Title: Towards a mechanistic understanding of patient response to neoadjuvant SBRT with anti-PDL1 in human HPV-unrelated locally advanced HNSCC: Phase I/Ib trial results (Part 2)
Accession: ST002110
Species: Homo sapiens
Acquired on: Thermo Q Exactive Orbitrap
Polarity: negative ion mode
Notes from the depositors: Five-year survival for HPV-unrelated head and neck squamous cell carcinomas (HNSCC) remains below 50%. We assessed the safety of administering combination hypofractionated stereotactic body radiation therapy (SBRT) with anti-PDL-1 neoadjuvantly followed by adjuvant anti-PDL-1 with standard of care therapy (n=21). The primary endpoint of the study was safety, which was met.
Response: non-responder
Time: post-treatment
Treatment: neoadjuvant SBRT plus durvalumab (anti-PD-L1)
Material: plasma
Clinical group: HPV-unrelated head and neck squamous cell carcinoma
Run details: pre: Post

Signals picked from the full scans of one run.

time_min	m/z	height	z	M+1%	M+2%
0.68	131.070	4.3e5	-	-	-
0.68	724.775	4.3e5	-	-	-
0.68	243.062	4.0e5	-	-	-
0.68	650.776	4.0e5	-	-	-
0.68	135.030	3.8e5	-	-	-
0.68	212.090	3.3e5	-	-	-
0.68	455.808	3.3e5	-	-	-
0.68	100.021	3.2e5	-	-	-
0.68	476.836	2.9e5	-	-	-
0.68	159.065	2.9e5	-	-	-
0.68	594.748	2.7e5	-	-	-
0.68	253.809	2.4e5	-	-	-
0.68	181.049	2.3e5	-	-	-
0.68	188.985	2.2e5	-	-	-
0.69	472.886	7.8e6	1	12	-
0.69	121.028	4.2e5	-	-	-
0.69	97.039	2.8e5	-	-	-
0.69	702.732	1.7e6	1	14	-
0.69	716.747	1.3e6	1	11	-
0.69	164.071	1.2e6	-	-	-
0.69	748.737	1.1e6	1	17	-
0.69	784.735	1.0e6	1	18	-
0.69	762.753	9.2e5	1	15	-
0.69	776.769	6.1e5	1	27	-
0.69	100.932	2.5e5	-	-	-
0.70	770.719	1.0e6	1	15	-
0.70	305.023	1.0e6	1	11	-
0.70	798.751	6.4e5	-	-	-
0.70	866.738	4.2e5	-	-	-
0.70	852.722	3.8e5	1	29	-
0.70	880.753	2.3e5	-	-	-
0.70	455.013	5.0e5	1	14	-
0.70	838.707	2.2e5	-	-	-
0.71	387.026	4.9e5	-	-	-
0.71	523.001	4.3e5	-	-	-
0.71	537.016	2.8e5	1	15	-
0.71	605.004	2.3e5	1	20	-
0.72	209.004	1.5e6	1	7	-
0.72	223.019	1.1e6	-	-	-
0.74	276.992	2.2e6	1	7	1
